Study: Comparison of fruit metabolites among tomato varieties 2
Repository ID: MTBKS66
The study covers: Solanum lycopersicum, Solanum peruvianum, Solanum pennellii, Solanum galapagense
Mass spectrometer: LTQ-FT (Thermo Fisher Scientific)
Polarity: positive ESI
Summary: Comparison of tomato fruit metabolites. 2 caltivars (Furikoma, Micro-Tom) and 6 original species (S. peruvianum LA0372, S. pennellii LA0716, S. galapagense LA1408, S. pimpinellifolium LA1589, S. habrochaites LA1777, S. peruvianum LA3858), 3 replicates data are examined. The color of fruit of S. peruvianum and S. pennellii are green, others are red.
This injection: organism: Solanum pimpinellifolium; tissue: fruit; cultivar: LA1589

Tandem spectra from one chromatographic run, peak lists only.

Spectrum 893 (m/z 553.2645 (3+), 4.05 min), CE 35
30-100%:
533.888 542.115 575.440 631.800 632.543 676.545 690.299 690.977 701.525
10-30%:
732.896

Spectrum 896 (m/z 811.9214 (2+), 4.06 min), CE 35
30-100%:
680.982 737.134
10-30%:
680.243 723.208 737.996 788.824 794.136 1165.572 1166.559
0-10%:
789.464

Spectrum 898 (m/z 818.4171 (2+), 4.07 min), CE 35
30-100%:
679.999 736.286 777.796 786.539 1164.461
10-30%:
666.059 736.947 801.160 1065.471 1165.495

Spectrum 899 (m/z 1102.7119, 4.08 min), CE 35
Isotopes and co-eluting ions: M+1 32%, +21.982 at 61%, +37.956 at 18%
30-100%:
665.248 666.250 1084.502
10-30%:
485.297 486.304 607.376 647.256 648.368 892.449 1044.427

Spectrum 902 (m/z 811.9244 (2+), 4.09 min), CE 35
30-100%:
680.938 736.753 737.478
10-30%:
666.934 680.175 723.415 788.847 794.057 1165.505 1166.508

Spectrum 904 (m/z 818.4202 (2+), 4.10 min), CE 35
30-100%:
736.531 777.825 786.594 1164.467
10-30%:
665.909 679.783 680.415 778.469 801.103 1165.487

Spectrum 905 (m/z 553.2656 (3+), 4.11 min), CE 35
30-100%:
541.759 575.493 631.948 676.618 690.500
10-30%:
425.906 457.040 532.103 691.388 733.093

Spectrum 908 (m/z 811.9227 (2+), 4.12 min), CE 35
30-100%:
680.946 736.801 737.536
10-30%:
666.948 680.211 723.368 788.996 1165.543 1166.497
0-10%:
1223.545

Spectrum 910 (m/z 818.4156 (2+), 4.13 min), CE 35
30-100%:
680.021 736.272 777.750 786.605 1164.536
10-30%:
665.995 736.944 778.522 1165.614 1221.504

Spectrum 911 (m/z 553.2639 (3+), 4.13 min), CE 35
30-100%:
541.826 575.509 631.825 632.580 676.551 690.584
10-30%:
532.164 533.693 621.783 733.232

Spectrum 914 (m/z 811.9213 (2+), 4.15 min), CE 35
30-100%:
680.353 681.035 736.642 737.333 789.029
10-30%:
666.762 723.277 737.975 794.052 1166.509

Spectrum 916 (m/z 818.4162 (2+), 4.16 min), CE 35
30-100%:
679.771 736.437 777.818 786.588 1164.500
10-30%:
680.400 778.441 800.895 1165.466 1221.519

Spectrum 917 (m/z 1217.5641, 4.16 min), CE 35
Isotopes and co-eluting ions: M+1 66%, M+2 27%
30-100%:
451.246 609.444 1004.630
10-30%:
1081.929 1180.234

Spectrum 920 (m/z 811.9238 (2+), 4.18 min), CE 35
30-100%:
680.675 736.636 737.318
10-30%:
666.706 679.999 723.125 738.081 788.938 1165.524 1166.536

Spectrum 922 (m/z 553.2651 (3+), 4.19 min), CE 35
30-100%:
575.466 632.030 676.568 690.553
10-30%:
425.868 457.153 532.278 541.714 621.965 701.545

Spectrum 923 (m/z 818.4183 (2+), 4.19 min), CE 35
30-100%:
680.007 736.556 777.796 786.584 1164.551
10-30%:
666.102 744.266 994.441 1065.415 1165.529

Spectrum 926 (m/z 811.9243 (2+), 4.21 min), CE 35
30-100%:
680.925 737.443
10-30%:
667.028 680.146 723.581 736.705 788.952 794.156 1166.507
0-10%:
1165.663

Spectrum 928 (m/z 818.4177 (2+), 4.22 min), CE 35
30-100%:
680.020 736.511 777.786 786.629 1164.503
10-30%:
744.443 778.475 1065.489 1165.570 1221.484

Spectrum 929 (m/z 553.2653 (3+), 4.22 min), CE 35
30-100%:
542.091 631.801 676.539 690.557 733.107
10-30%:
425.711 575.285 632.504 681.812 747.010

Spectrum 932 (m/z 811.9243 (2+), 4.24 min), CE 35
30-100%:
680.702 737.451
10-30%:
666.914 723.280 736.662 788.816 794.070 1165.533 1166.518
0-10%:
680.033

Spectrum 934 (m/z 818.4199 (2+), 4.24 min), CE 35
30-100%:
680.037 736.333 777.819 786.601 1164.427
10-30%:
737.008 801.187 1065.502 1165.597 1221.463

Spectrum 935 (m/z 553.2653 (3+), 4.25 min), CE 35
30-100%:
451.453 481.376 541.889 575.518 631.770 632.446 676.513 690.309 690.998 701.512

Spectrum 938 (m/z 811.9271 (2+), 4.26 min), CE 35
30-100%:
680.929 736.656 737.481
10-30%:
680.197 723.584 788.983 794.073 1165.523 1166.501
0-10%:
667.022

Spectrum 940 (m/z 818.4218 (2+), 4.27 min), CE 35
30-100%:
679.818 736.520 777.775 786.602 1164.542
10-30%:
680.433 744.500 778.439 801.044 1221.485

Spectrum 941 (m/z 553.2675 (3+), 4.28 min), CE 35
30-100%:
538.499 541.987 575.462 632.023 676.469 682.366 690.276 691.016 701.578 733.068

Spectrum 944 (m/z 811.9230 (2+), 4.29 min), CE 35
30-100%:
680.963 736.841 737.610
10-30%:
680.164 723.244 789.034 1165.721 1166.563
0-10%:
667.038 794.379

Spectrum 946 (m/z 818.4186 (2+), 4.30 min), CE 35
30-100%:
679.983 736.567 777.819 786.600 1164.472
10-30%:
665.799 722.594 744.467 1065.431 1165.584

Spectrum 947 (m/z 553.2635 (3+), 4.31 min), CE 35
30-100%:
425.913 456.996 533.072 541.735 575.505 631.817 632.575 690.250 690.952 733.116

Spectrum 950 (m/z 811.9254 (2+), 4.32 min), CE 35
30-100%:
737.132
10-30%:
666.999 680.345 681.063 737.982 789.014 794.665 1165.515 1166.538
0-10%:
723.425

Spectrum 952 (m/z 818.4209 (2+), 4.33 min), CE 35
30-100%:
666.022 679.970 736.557 777.809 786.352 786.958 1164.497
10-30%:
722.600 778.431 1065.443

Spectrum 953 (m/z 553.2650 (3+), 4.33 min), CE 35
30-100%:
533.229 541.761 575.526 622.046 632.090 676.617 690.509 691.425
10-30%:
425.838 456.991

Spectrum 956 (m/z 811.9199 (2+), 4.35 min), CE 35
30-100%:
680.933 737.477
10-30%:
680.168 723.440 736.608 789.006 1165.523 1166.517
0-10%:
667.056 794.462

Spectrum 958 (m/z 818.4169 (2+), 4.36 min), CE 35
30-100%:
679.978 736.496 777.981 786.588
10-30%:
722.495 744.463 801.025 1065.442 1164.522 1165.619

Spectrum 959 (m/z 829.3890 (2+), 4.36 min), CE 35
30-100%:
583.354 1058.311
10-30%:
584.351 709.820 797.576 808.423 812.087 1057.410 1059.295 1075.377

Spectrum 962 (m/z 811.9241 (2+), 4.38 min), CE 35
30-100%:
680.742 737.453
10-30%:
666.670 723.313 736.685 788.983 1165.498 1166.544
0-10%:
679.795 681.499

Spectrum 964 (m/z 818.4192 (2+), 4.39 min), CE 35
30-100%:
680.021 736.537 778.070 786.589 1164.484
10-30%:
666.028 744.457 1065.428 1165.611 1221.523

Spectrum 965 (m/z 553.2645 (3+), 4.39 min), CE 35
30-100%:
532.228 575.426 621.822 631.972 690.581
10-30%:
425.929 542.204 676.513 701.655 733.037

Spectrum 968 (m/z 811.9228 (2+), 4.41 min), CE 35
30-100%:
680.936 736.673 737.335
10-30%:
666.986 680.176 723.180 737.964 788.939 1165.587 1166.513

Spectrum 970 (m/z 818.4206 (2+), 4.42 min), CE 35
30-100%:
680.051 736.460 777.828 786.530 1164.516
10-30%:
665.922 778.473 800.901 1065.374 1165.623

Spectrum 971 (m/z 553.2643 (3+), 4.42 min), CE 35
30-100%:
533.598 541.922 575.492 631.961 676.538 690.542 701.661
10-30%:
457.090 622.454 747.116

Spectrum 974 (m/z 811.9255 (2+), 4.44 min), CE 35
30-100%:
737.151
10-30%:
666.916 680.143 680.834 737.885 788.827 1166.538
0-10%:
723.227 794.050 1165.663

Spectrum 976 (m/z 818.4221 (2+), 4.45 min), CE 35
30-100%:
680.019 736.328 777.984 786.569 1164.492
10-30%:
665.999 736.962 801.085 1065.367 1165.550

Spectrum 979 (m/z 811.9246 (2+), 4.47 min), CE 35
30-100%:
680.950 737.250 788.989
10-30%:
666.998 680.227 723.403 736.469 737.913 1165.537 1166.496

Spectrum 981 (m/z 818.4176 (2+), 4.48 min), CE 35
30-100%:
680.046 736.295 777.803 786.528 1164.514
10-30%:
665.993 736.899 801.031 1065.423 1165.542

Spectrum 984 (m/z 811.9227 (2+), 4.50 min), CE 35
30-100%:
680.924 736.680 737.459
10-30%:
667.011 680.159 723.553 788.956 1165.490 1166.486
0-10%:
1223.493

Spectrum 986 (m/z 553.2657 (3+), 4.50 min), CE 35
30-100%:
541.799 631.767 690.561 701.571 733.056
10-30%:
457.207 575.265 621.902 632.485 676.500

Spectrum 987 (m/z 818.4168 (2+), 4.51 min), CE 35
30-100%:
680.015 736.486 778.100 786.548 1164.472
10-30%:
665.974 744.618 801.030 1065.432 1165.573

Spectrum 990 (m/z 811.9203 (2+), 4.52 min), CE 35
30-100%:
680.941 736.660 737.329 789.014
10-30%:
666.983 680.189 723.587 737.950 1165.435 1166.543

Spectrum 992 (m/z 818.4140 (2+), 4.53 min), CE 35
30-100%:
680.036 736.253 777.777 786.579 1164.484
10-30%:
665.957 722.561 736.886 744.551 778.428

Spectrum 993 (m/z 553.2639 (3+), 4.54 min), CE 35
30-100%:
541.870 575.532 632.085 676.497 690.476
10-30%:
533.550 621.982 682.037 701.660 733.026

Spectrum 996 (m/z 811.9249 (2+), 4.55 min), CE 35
30-100%:
680.916 737.447
10-30%:
666.947 680.195 723.563 736.677 788.981 1165.561 1166.529
0-10%:
794.115

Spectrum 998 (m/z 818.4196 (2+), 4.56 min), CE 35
30-100%:
680.001 736.302 777.802 786.593 1164.538
10-30%:
665.932 736.944 778.440 1065.487 1165.636

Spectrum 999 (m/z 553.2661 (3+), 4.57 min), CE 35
30-100%:
527.683 541.830 575.483 621.964 631.992 676.323 676.977 682.014 690.232 691.016

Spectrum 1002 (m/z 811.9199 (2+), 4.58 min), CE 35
30-100%:
680.938 736.744 737.468
10-30%:
680.135 723.466 789.029 794.022 1165.482 1166.502
0-10%:
1223.554

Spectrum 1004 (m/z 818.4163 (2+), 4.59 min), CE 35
30-100%:
679.994 736.246 736.877 777.804 786.308 786.934 1164.464 1165.528
10-30%:
778.421 1065.406

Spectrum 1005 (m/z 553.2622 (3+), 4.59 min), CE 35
30-100%:
542.031 575.520 631.738 632.492 690.530
10-30%:
532.316 533.508 681.661 691.459 733.055

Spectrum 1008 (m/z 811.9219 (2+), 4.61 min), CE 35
30-100%:
680.981 736.809 737.514
10-30%:
666.994 680.191 723.510 789.028 794.131 1165.633 1166.563

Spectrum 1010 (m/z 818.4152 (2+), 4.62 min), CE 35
30-100%:
680.033 736.437 777.810 786.562 1164.503
10-30%:
665.792 778.453 1065.469 1165.600 1221.433

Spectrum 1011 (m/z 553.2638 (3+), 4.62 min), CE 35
30-100%:
425.829 541.744 547.557 575.522 632.022 676.534 690.289 690.982 701.563 733.264

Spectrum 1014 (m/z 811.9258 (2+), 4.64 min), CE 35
30-100%:
680.566 736.661 737.439
10-30%:
681.395 723.421 788.976 794.199 1166.449
0-10%:
666.051 666.968
